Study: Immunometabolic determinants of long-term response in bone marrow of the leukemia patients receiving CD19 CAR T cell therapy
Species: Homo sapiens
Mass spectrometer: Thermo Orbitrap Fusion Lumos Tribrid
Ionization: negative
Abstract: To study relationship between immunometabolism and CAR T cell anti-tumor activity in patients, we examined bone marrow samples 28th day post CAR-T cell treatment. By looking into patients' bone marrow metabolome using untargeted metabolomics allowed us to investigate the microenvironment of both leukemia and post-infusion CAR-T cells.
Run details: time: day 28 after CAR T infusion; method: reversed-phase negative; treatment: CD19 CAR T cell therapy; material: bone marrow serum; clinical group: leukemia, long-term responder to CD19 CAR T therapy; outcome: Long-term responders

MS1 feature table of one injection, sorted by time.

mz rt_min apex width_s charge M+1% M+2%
316.9522 1.58 4.6e5 7 1 16 12
321.9069 1.58 4.0e5 6 - - -
487.9725 1.58 3.9e5 6 - - -
349.9886 1.58 3.0e5 5 - - -
134.8947 1.59 1.3e6 7 - - -
435.0612 1.59 1.2e6 5 1 14 5
465.9906 1.59 1.2e6 5 1 19 7
253.0036 1.59 8.5e5 7 1 8 33
319.9100 1.59 6.3e5 6 - - -
285.0142 1.59 4.5e5 6 - - -
594.2623 1.59 4.2e5 3 1 23 -
136.8918 1.59 4.0e5 6 - - -
768.3321 1.59 3.6e5 3 1 31 -
457.0433 1.59 3.6e5 5 1 16 -
434.0187 1.59 2.1e5 5 - - -
141.0670 1.59 2.0e5 3 - - -
203.9665 1.60 3.2e5 6 - - -
324.9596 1.60 2.6e5 6 - - -
113.0214 1.61 1.5e6 5 - - -
188.9801 1.61 7.4e5 6 - - -
217.0268 1.61 5.6e5 6 - - -
112.0151 1.61 4.6e5 5 - - -
263.0323 1.61 3.2e5 6 - - -
176.0281 1.61 2.6e5 6 - - -
249.9721 1.61 2.6e5 6 1 28 -
144.9235 1.61 2.4e5 7 - - -
239.9433 1.61 2.1e5 6 - - -
256.9721 1.61 1.2e6 6 1 6 9
439.9838 1.61 1.2e6 5 1 14 -
456.9960 1.61 1.1e6 5 - - -
111.0088 1.61 9.6e5 6 - - -
330.9726 1.61 8.1e5 6 1 16 -
430.9890 1.61 8.1e5 5 1 16 -
289.9369 1.61 7.1e5 5 - - -
461.9658 1.61 6.9e5 5 1 13 -
431.0361 1.61 6.4e5 5 - - -
452.9710 1.61 5.1e5 5 1 19 -
314.9944 1.61 4.9e5 6 - - -
305.0183 1.61 4.8e5 3 - - -
279.9079 1.61 4.8e5 6 - - -
294.9699 1.61 4.1e5 5 - - -
177.0344 1.61 4.0e5 6 - - -
252.9471 1.61 3.7e5 6 - - -
361.9494 1.61 2.8e5 11 - - -
129.0557 1.61 2.6e5 223 - - -
320.9440 1.61 2.5e5 6 - - -
300.1542 1.61 2.5e5 3 - - -
304.9734 1.61 2.4e5 6 - - -
173.0092 1.61 2.4e5 5 - - -
412.0732 1.61 2.4e5 5 - - -
405.0291 1.61 2.3e5 4 - - -
184.9549 1.61 2.2e5 5 - - -
487.9254 1.61 2.2e5 5 1 28 -
165.9873 1.61 2.1e5 6 - - -
355.8866 1.61 2.1e5 5 - - -
132.0382 1.61 2.0e5 6 - - -
453.0182 1.61 2.0e5 6 - - -
289.0678 1.65 9.2e5 2 - - -
346.0694 1.65 5.7e5 3 - - -
425.0055 1.65 5.0e5 3 - - -
420.0832 1.65 3.5e5 2 - - -
466.0410 1.65 3.0e5 2 - - -
129.0193 1.65 2.8e5 3 - - -
398.9810 1.65 2.2e5 3 - - -
323.9765 1.65 2.1e5 4 - - -
376.9989 1.65 2.0e5 3 - - -
334.0049 1.66 1.3e6 3 1 17 -
331.0913 1.66 1.1e6 2 - - -
372.1048 1.66 1.1e6 2 - - -
238.0253 1.66 1.0e6 3 1 7 27
185.9940 1.66 9.0e5 3 - - -
196.0227 1.66 7.8e5 2 - - -
279.0596 1.66 7.5e5 2 - - -
371.0364 1.66 7.3e5 2 - - -
286.1747 1.66 5.3e5 2 - - -
469.0733 1.66 5.1e5 2 - - -
235.9681 1.66 4.1e5 4 - - -
202.0486 1.66 3.5e5 2 - - -
397.9974 1.66 2.6e5 2 - - -
227.9605 1.66 2.4e5 3 - - -
187.9911 1.66 2.4e5 2 - - -
355.9868 1.66 2.3e5 4 - - -
324.9892 1.66 2.2e5 2 - - -
290.8740 1.67 5.3e5 4 - - -
288.8770 1.67 5.2e5 4 - - -
212.9108 1.68 3.3e5 7 - - -
152.9782 1.68 2.7e5 6 - - -
331.0198 1.68 2.5e5 4 - - -
538.8736 1.69 1.5e6 3 1 16 9
402.8988 1.69 1.4e6 4 1 13 7
384.9354 1.69 1.0e6 4 - - -
478.9225 1.69 9.6e5 4 - - -
382.9401 1.69 7.4e5 4 - - -
507.8757 1.69 6.6e5 3 - - -
266.9237 1.69 5.9e5 6 1 7 -
674.8489 1.69 5.1e5 3 1 18 -
411.8938 1.69 4.8e5 4 - - -
334.9114 1.69 3.9e5 5 - - -
410.9352 1.69 3.7e5 4 - - -
439.8885 1.69 3.3e5 5 - - -
160.0616 1.69 2.8e5 4 - - -
429.8598 1.69 2.6e5 4 - - -
154.9739 1.69 2.2e5 6 - - -
303.9135 1.69 2.1e5 8 - - -
351.8434 1.70 7.4e5 5 - - -
353.8405 1.70 4.0e5 4 - - -
520.9102 1.70 3.2e5 4 - - -
112.9810 1.71 6.7e5 5 - - -
225.8974 1.71 5.5e5 6 - - -
145.9309 1.71 4.9e5 15 - - -
180.9732 1.71 3.4e5 7 - - -
309.9012 1.71 2.9e5 6 - - -
283.8560 1.71 2.7e5 5 - - -
190.9048 1.71 2.6e5 14 - - -
333.8386 1.71 2.3e5 6 - - -
231.8849 1.71 2.2e5 8 - - -
142.9466 1.71 2.0e5 14 - - -
188.9077 1.72 7.3e5 6 - - -
205.8397 1.72 6.7e5 5 - - -
207.8368 1.72 6.4e5 5 - - -
172.9372 1.72 5.3e5 15 - - -
215.8685 1.72 3.6e5 5 - - -
219.8455 1.72 2.8e5 5 - - -
217.8656 1.72 2.5e5 5 - - -
209.8338 1.72 2.1e5 5 - - -
239.9031 1.72 2.1e5 6 - - -
170.9416 1.73 5.9e5 14 - - -
207.9312 1.73 5.0e5 12 - - -
174.9562 1.73 4.9e5 12 - - -
196.9410 1.73 4.1e5 14 - - -
197.9401 1.73 4.0e5 13 - - -
200.9332 1.73 2.9e5 14 - - -
199.9362 1.73 2.6e5 7 1 25 -
221.8425 1.73 2.1e5 5 - - -
112.9907 1.77 8.9e5 8 - - -
179.0031 1.77 6.1e5 7 1 6 33
201.8021 1.77 5.2e5 11 - - -
189.0405 1.77 5.0e5 3 - - -
320.0625 1.77 2.4e5 5 - - -
189.0319 1.78 6.1e5 6 - - -
255.9382 1.78 4.4e5 7 - - -
102.0276 1.78 4.2e5 2 - - -
257.0193 1.78 2.7e5 4 - - -
143.0264 1.78 2.5e5 6 - - -
193.8157 1.78 2.4e5 10 - - -
296.9646 1.78 2.4e5 5 - - -
218.9484 1.79 8.5e5 6 - - -
353.9665 1.79 3.2e5 5 - - -
227.9811 1.79 3.0e5 6 - - -
361.0134 1.79 2.5e5 5 - - -
287.0601 1.80 1.2e6 4 1 9 -
102.0276 1.80 9.8e5 3 - - -
202.9779 1.80 9.2e5 5 - - -
440.0417 1.80 9.1e5 3 1 18 -
239.9437 1.80 8.2e5 4 1 11 29
331.9845 1.80 6.7e5 4 1 9 36
479.9870 1.80 5.7e5 3 1 28 -
134.8946 1.80 5.6e5 3 - - -
462.0238 1.80 5.6e5 4 1 27 -
267.0542 1.80 5.2e5 4 1 12 -
303.0268 1.80 5.2e5 4 - - -
297.0151 1.80 5.1e5 4 - - -
471.0394 1.80 4.9e5 4 1 18 -
409.1122 1.80 4.8e5 3 1 10 -
309.0422 1.80 4.7e5 5 1 13 -
260.9622 1.80 4.6e5 5 - - -
304.0275 1.80 4.5e5 3 - - -
281.0430 1.80 4.3e5 4 1 13 -
339.0786 1.80 4.2e5 6 1 11 -
279.8906 1.80 3.6e5 4 - - -
299.0160 1.80 3.4e5 3 - - -
220.9454 1.80 3.4e5 6 - - -
249.9034 1.80 3.2e5 5 - - -
210.9404 1.80 3.2e5 6 - - -
294.0125 1.80 3.0e5 4 - - -
153.8686 1.80 2.8e5 16 - - -
391.9903 1.80 2.4e5 6 1 23 -
281.0521 1.80 2.2e5 4 - - -
235.0373 1.80 2.2e5 3 - - -
325.0104 1.80 2.1e5 4 - - -
320.9981 1.80 2.0e5 4 - - -
431.0470 1.80 2.0e5 3 - - -
271.9233 1.81 8.2e5 5 - - -
280.9390 1.81 6.9e5 5 1 11 21
203.9669 1.81 5.3e5 5 - - -
403.0951 1.81 5.0e5 3 1 13 -
264.0718 1.81 4.0e5 4 - - -
200.9824 1.81 4.0e5 4 - - -
489.0030 1.81 3.1e5 3 1 23 -
318.9976 1.81 2.7e5 4 - - -
155.8657 1.81 2.0e5 14 - - -
119.0321 1.82 4.1e5 4 - - -
302.9212 1.82 3.8e5 6 - - -
262.9757 1.82 3.8e5 6 - - -
226.9819 1.82 2.4e5 3 - - -
243.9140 1.82 2.4e5 5 - - -
295.0015 1.82 2.4e5 4 - - -
117.0194 1.83 1.4e6 4 1 10 -
261.0530 1.83 3.1e5 2 - - -
204.9968 1.83 2.5e5 7 - - -
211.0139 1.84 3.7e5 4 - - -
117.9287 1.85 5.8e5 64 - - -
314.0665 1.85 4.0e5 5 - - -
284.0254 1.87 9.8e5 3 1 10 7
289.9820 1.87 5.2e5 3 1 8 13
173.0092 1.87 2.2e5 5 - - -
154.9188 1.87 2.1e5 17 - - -
216.9094 1.88 3.0e5 17 - - -
164.8362 1.88 2.4e5 15 - - -
160.8422 1.89 7.3e5 16 - - -
196.8853 1.89 3.1e5 23 - - -
100.9336 1.89 2.8e5 44 - - -
255.8223 1.90 1.2e6 12 - - -
257.8192 1.90 1.1e6 12 - - -
259.8162 1.90 4.2e5 12 - - -
162.8392 1.92 6.9e5 46 - - -
207.8367 1.93 1.4e6 8 - - -
225.8974 1.93 6.0e5 10 - - -
219.8455 1.93 5.9e5 11 - - -
241.8827 1.93 5.9e5 13 - - -
221.8425 1.93 3.9e5 11 - - -
204.8928 1.94 1.1e6 12 - - -
215.8685 1.94 7.7e5 8 - - -
188.9077 1.94 6.5e5 12 - - -
217.8656 1.94 5.0e5 8 - - -
125.8732 1.94 5.0e5 9 - - -
209.8338 1.94 4.3e5 8 - - -
164.9476 1.94 2.9e5 26 - - -
162.8935 1.94 2.3e5 236 - - -
265.8509 1.94 2.2e5 9 - - -
227.8945 1.94 2.2e5 10 - - -
127.8703 1.95 3.1e5 9 - - -
159.8602 1.95 2.5e5 11 - - -
135.9021 1.95 2.4e5 11 - - -
157.8631 1.96 4.0e5 11 - - -
272.8802 1.96 2.4e5 11 - - -
130.0510 2.00 6.8e5 4 1 6 -
260.0234 2.01 1.1e6 6 1 10 5
247.9625 2.02 1.3e6 4 1 5 -
210.9727 2.02 9.7e5 4 - - -
237.9337 2.02 5.8e5 4 - - -
185.9626 2.02 5.4e5 4 - - -
297.0097 2.02 4.1e5 3 - - -
224.0790 2.02 2.9e5 4 - - -
259.9989 2.02 2.8e5 3 - - -
253.9190 2.02 2.5e5 4 - - -
287.9162 2.02 2.4e5 4 - - -
171.0275 2.03 8.4e5 4 1 7 -
202.9651 2.03 3.7e5 4 - - -
103.0401 2.03 3.1e5 4 - - -
219.0091 2.03 2.1e5 5 - - -
232.9980 2.03 2.1e5 4 - - -
296.0621 2.05 3.5e5 4 1 12 21
326.9719 2.05 2.4e5 6 - - -
290.9293 2.05 2.0e5 7 - - -
276.0175 2.06 3.7e5 5 1 10 23
275.0098 2.06 2.8e5 5 - - -
357.9695 2.06 2.8e5 5 1 14 13
289.9820 2.07 1.1e6 5 1 9 12
412.0613 2.07 5.7e5 4 1 16 -
258.0263 2.07 4.7e5 5 - - -
256.0307 2.07 4.5e5 5 - - -
273.9968 2.07 4.3e5 5 1 10 38
238.0201 2.07 4.2e5 5 - - -
369.1147 2.07 3.6e5 4 1 18 -
282.0301 2.07 3.5e5 5 - - -
283.0294 2.07 3.2e5 5 - - -
130.0874 2.07 3.1e5 5 - - -
352.0131 2.07 3.1e5 5 1 13 -
360.0991 2.07 3.0e5 3 1 40 -
334.0081 2.07 2.9e5 4 1 13 14
406.1048 2.07 2.3e5 3 1 15 -
215.0327 2.07 2.2e5 6 - - -
123.9464 2.07 2.0e5 6 - - -
216.0336 2.08 3.6e5 4 - - -
115.9207 2.11 3.8e5 45 - - -
259.8162 2.13 2.3e5 29 - - -
257.8193 2.13 6.7e5 29 - - -
221.8426 2.14 3.3e5 29 - - -
197.8081 2.15 1.5e6 20 - - -
195.8111 2.15 1.2e6 19 - - -
207.8368 2.15 1.0e6 26 - - -
199.8050 2.15 6.9e5 22 - - -
144.9235 2.15 2.2e5 45 - - -
205.8398 2.16 1.1e6 26 - - -
352.8539 2.16 2.0e5 30 - - -
217.8656 2.18 4.9e5 28 - - -
219.8455 2.18 4.9e5 29 - - -
215.8685 2.20 7.3e5 29 - - -
255.8223 2.20 7.3e5 29 - - -
209.8338 2.20 3.5e5 26 - - -
265.8510 2.20 2.2e5 28 - - -
227.9050 2.26 5.7e5 4 - - -
210.9727 2.26 5.5e5 4 - - -
247.9626 2.26 4.7e5 4 - - -
229.9020 2.26 3.7e5 4 - - -
171.0276 2.26 2.7e5 4 - - -
267.0735 2.26 2.6e5 5 1 14 -
229.8743 2.38 2.2e5 29 - - -
219.0776 2.54 2.5e5 4 1 13 -
121.0444 2.59 3.1e5 26 - - -
355.0516 2.60 2.4e5 4 1 20 -
171.0276 2.61 1.3e6 6 1 6 -
297.0097 2.61 1.2e6 4 1 11 7
229.0694 2.61 1.2e6 4 1 10 -
259.9988 2.61 1.0e6 4 1 5 -
103.0401 2.61 1.0e6 5 1 5 4
271.9993 2.61 1.0e6 4 1 13 -
247.9626 2.61 7.0e5 6 1 6 -
284.9732 2.61 7.0e5 6 1 10 25
227.9050 2.61 5.3e5 7 - - -
185.9626 2.61 4.5e5 7 - - -
232.9980 2.61 4.4e5 6 1 7 -
160.9988 2.61 4.4e5 5 - - -
271.0103 2.61 3.8e5 4 1 10 -
229.9020 2.61 3.7e5 7 - - -
346.9921 2.61 3.0e5 4 1 15 -
231.0455 2.61 2.8e5 3 - - -
377.0336 2.61 2.7e5 3 - - -
202.9649 2.61 2.6e5 6 - - -
288.9502 2.61 2.6e5 6 1 15 10
291.0400 2.61 2.4e5 3 - - -
208.9774 2.61 2.3e5 5 - - -
209.9765 2.61 2.2e5 6 - - -
219.0091 2.61 2.1e5 7 - - -
182.9779 2.61 2.0e5 6 - - -
258.9739 2.62 3.0e5 6 - - -
257.0351 2.66 4.6e5 5 1 6 5
217.8656 2.73 3.8e5 83 - - -
190.9047 2.73 2.6e5 121 - - -
205.8398 2.74 8.6e5 53 - - -
197.8082 2.74 8.4e5 37 - - -
207.9312 2.74 8.2e5 138 - - -
207.8368 2.74 7.7e5 56 - - -
195.8112 2.74 7.1e5 30 - - -
199.8050 2.74 3.8e5 38 - - -
209.8338 2.74 2.7e5 56 - - -
215.8685 2.75 6.1e5 84 - - -
221.8426 2.82 2.4e5 87 - - -
229.8744 2.82 2.2e5 88 - - -
219.8456 2.86 3.8e5 86 - - -
239.9031 2.96 4.8e5 92 - - -
251.1038 2.98 3.2e5 5 1 12 -
121.0444 3.00 2.6e5 11 - - -
121.0445 3.19 2.8e5 66 - - -
334.9116 3.25 2.5e5 88 - - -
315.8642 3.25 4.2e5 91 - - -
190.9286 3.52 4.4e5 123 - - -
416.1794 3.58 3.1e5 7 1 19 -
114.9516 3.63 8.5e5 119 - - -
116.9473 3.63 2.3e5 189 - - -
361.0160 3.64 2.5e5 5 1 16 -
365.1356 3.86 2.0e5 6 1 18 -
146.9386 3.87 3.6e5 221 - - -
268.9783 4.02 3.0e5 11 1 8 -
183.0276 4.02 2.4e5 11 - - -
117.0557 4.15 2.7e5 9 - - -
293.0142 4.16 4.7e5 8 1 11 -
273.0077 4.16 3.6e5 9 1 10 7
290.0152 4.16 2.9e5 8 - - -
387.0008 4.16 2.8e5 10 1 16 -
294.0299 4.16 2.4e5 8 - - -
165.0751 4.17 1.4e6 7 1 8 -
164.0718 4.17 1.1e6 7 - - -
438.0874 4.17 9.2e5 5 - - -
439.0904 4.17 7.1e5 6 1 18 7
233.0626 4.17 5.2e5 8 1 10 -
291.0185 4.17 4.0e5 8 1 13 -
295.0331 4.17 3.2e5 9 1 12 -
272.0044 4.17 2.9e5 8 - - -
311.0055 4.17 2.8e5 10 - - -
367.9925 4.17 2.6e5 10 - - -
316.0149 4.17 2.3e5 9 - - -
429.0720 4.17 3.9e5 5 - - -
430.0766 4.17 3.9e5 5 1 47 20
368.9955 4.17 3.8e5 9 1 18 14
292.0109 4.17 3.4e5 8 - - -
437.0844 4.17 2.7e5 6 - - -
506.0746 4.17 2.1e5 6 - - -
309.9992 4.17 2.1e5 10 - - -
475.0769 4.17 2.0e5 6 - - -
317.0171 4.18 3.2e5 8 - - -
232.0592 4.19 3.9e5 8 - - -
308.9846 4.19 2.1e5 9 - - -
144.9424 4.52 3.0e5 258 - - -
217.8656 4.52 2.4e5 90 - - -
171.9413 4.53 2.5e5 227 1 10 11
172.9373 4.71 1.4e6 270 - - -
215.8686 4.71 3.8e5 90 - - -
121.0445 4.79 2.8e5 47 - - -
315.8642 4.83 3.9e5 92 - - -
188.9077 4.84 6.8e5 91 - - -
197.8082 4.84 6.1e5 13 - - -
205.8398 4.84 5.6e5 85 - - -
207.8368 4.84 5.6e5 74 - - -
160.8422 4.84 4.9e5 91 - - -
162.8392 4.84 4.9e5 91 - - -
195.8112 4.84 4.8e5 12 - - -
278.8742 4.84 4.3e5 91 1 16 -
199.8050 4.84 3.2e5 5 - - -
